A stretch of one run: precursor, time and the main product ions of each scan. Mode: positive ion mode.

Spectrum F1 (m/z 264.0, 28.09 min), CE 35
  102.0|1000

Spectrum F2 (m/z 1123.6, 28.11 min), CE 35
  994.6|76
  995.6|41
  1037.7|31
  1065.6|1000
  1066.7|614
  1067.8|169
  1095.7|37
  1105.6|240
  1106.6|161
  1107.7|49

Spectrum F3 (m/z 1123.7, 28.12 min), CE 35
  994.7|80
  995.7|53
  1037.6|36
  1065.6|1000
  1066.6|544
  1067.6|163
  1105.7|211
  1106.7|145
  1107.8|59

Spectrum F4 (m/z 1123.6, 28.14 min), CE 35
  994.6|74
  995.6|41
  1037.7|38
  1065.6|1000
  1066.7|634
  1067.7|173
  1095.6|39
  1105.6|229
  1106.6|141
  1107.7|48

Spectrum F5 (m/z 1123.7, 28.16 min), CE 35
  994.6|83
  995.6|41
  1037.6|44
  1038.7|32
  1065.7|1000
  1066.6|609
  1067.6|215
  1095.6|38
  1105.7|255
  1106.7|165
  1107.8|48

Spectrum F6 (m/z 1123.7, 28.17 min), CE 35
  994.7|64
  995.6|46
  1037.6|34
  1065.6|1000
  1066.6|629
  1067.6|163
  1095.6|31
  1105.6|213
  1106.6|156
  1107.7|64

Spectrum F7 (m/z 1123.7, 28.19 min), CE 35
  994.6|72
  995.5|51
  1037.7|47
  1065.6|1000
  1066.6|601
  1067.7|171
  1095.6|31
  1096.7|30
  1105.6|218
  1106.6|142
  1107.8|54

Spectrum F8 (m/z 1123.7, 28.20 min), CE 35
  994.6|63
  995.7|40
  1037.6|36
  1065.6|1000
  1066.6|629
  1067.7|175
  1095.6|33
  1105.7|235
  1106.6|150
  1107.7|56

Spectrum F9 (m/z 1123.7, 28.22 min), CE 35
  994.6|61
  995.6|36
  1037.6|32
  1065.6|1000
  1066.7|613
  1067.6|180
  1105.6|220
  1106.7|143
  1107.7|41

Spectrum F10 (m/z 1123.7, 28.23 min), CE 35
  994.6|78
  995.7|39
  1037.7|41
  1065.6|1000
  1066.6|640
  1067.6|194
  1105.6|219
  1106.6|155
  1107.7|42

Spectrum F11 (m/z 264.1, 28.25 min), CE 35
  102.0|1000

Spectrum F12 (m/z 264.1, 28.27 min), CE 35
  102.0|1000

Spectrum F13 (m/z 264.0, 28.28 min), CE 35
  102.0|1000

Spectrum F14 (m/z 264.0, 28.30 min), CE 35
  102.0|1000

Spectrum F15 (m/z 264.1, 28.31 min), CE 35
  102.1|1000

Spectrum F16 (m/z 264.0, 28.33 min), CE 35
  102.0|1000

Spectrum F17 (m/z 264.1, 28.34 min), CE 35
  102.1|1000

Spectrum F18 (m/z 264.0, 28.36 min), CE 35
  102.0|1000

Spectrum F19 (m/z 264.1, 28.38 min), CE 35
  102.1|1000

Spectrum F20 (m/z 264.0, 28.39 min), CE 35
  102.0|1000

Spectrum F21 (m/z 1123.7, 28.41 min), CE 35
  994.6|69
  995.6|43
  1037.7|46
  1065.6|1000
  1066.6|646
  1067.7|219
  1095.6|38
  1105.7|212
  1106.7|187
  1107.8|58

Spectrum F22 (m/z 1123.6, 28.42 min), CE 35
  994.6|66
  995.6|43
  1037.7|35
  1065.6|1000
  1066.6|563
  1067.7|190
  1095.7|35
  1105.6|203
  1106.7|147
  1107.6|42

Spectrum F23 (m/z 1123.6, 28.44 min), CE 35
  994.6|79
  995.7|34
  1037.7|39
  1038.6|38
  1065.6|1000
  1066.6|654
  1067.7|192
  1105.6|249
  1106.7|163
  1107.7|63

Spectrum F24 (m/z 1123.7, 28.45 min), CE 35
  994.6|72
  995.6|41
  1065.6|1000
  1066.7|626
  1067.8|185
  1095.6|37
  1105.6|227
  1106.7|143
  1107.8|50

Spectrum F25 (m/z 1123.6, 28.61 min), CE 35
  994.6|73
  995.5|43
  1038.6|32
  1065.6|1000
  1066.6|558
  1067.7|197
  1105.6|200
  1106.7|131
  1107.7|45

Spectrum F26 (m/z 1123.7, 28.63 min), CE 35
  994.6|71
  995.6|54
  1037.6|36
  1065.6|1000
  1066.6|550
  1067.6|187
  1095.7|38
  1105.7|226
  1106.7|125
  1107.7|53

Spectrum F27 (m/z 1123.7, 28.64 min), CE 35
  994.6|66
  995.6|41
  1037.6|31
  1065.6|1000
  1066.6|649
  1067.6|177
  1095.5|32
  1105.6|256
  1106.6|144
  1107.7|48

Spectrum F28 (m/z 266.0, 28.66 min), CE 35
  102.1|52
  103.1|50
  249.1|1000

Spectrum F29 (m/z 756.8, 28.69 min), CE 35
  287.1|791
  433.0|1000
  449.2|52
  594.9|213
  611.1|34

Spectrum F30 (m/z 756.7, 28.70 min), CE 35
  287.1|906
  433.0|1000
  449.2|81
  594.9|212
  611.1|35

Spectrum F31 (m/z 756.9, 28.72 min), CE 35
  287.1|774
  433.0|1000
  449.1|66
  594.9|204
  611.0|31

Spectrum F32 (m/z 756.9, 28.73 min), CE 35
  287.2|824
  433.1|1000
  449.0|72
  594.9|204

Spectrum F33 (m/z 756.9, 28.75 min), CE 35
  287.1|866
  433.1|1000
  449.1|64
  594.9|234
  611.1|36

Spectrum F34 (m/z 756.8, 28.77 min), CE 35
  287.1|939
  432.5|68
  433.2|1000
  449.1|61
  595.0|207
  611.1|35

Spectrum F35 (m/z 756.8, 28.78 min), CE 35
  287.2|857
  433.1|1000
  449.0|64
  595.0|175
  611.0|33

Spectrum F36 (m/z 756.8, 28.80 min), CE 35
  287.1|813
  433.0|1000
  449.2|59
  595.0|201

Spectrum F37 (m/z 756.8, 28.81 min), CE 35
  287.1|793
  433.0|1000
  449.0|58
  594.9|225
  611.1|31

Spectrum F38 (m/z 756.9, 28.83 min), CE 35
  287.1|819
  433.0|1000
  449.1|65
  594.8|175
  611.1|36

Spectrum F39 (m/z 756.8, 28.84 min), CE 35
  287.1|859
  432.9|1000
  449.2|70
  594.9|200
  611.0|36

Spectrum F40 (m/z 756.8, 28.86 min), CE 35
  287.1|818
  433.0|1000
  449.2|55
  594.9|206
  611.1|31

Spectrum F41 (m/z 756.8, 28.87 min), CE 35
  287.1|830
  433.0|1000
  449.0|43
  595.0|243

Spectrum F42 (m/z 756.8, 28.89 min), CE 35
  287.1|810
  433.0|1000
  449.2|35
  594.9|273

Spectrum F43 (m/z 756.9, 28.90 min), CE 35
  287.1|845
  433.1|1000
  594.9|311

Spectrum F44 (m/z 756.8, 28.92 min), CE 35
  287.1|803
  433.0|1000
  594.9|300

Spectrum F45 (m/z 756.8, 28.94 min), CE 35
  287.1|842
  433.0|1000
  595.0|309

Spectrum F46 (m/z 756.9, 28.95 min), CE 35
  287.1|799
  433.0|1000
  595.0|323

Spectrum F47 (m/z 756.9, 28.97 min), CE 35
  287.1|722
  433.0|1000
  595.0|289

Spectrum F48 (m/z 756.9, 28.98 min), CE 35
  287.1|789
  433.0|1000
  594.9|340

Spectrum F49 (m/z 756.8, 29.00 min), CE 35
  287.1|815
  433.0|1000
  594.9|284

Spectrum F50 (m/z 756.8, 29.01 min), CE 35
  287.1|825
  433.0|1000
  594.9|304

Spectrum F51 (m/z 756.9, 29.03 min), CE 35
  287.1|752
  433.0|1000
  594.9|288

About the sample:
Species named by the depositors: Lotus japonicus
MS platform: LTQ-FT (Thermo Fisher Scientific)
Sample: ecotype: B-129; tissue: flower; organism: Lotus japonicus
Data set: Metabolic profiling of flavonoids in Lotus japonicus
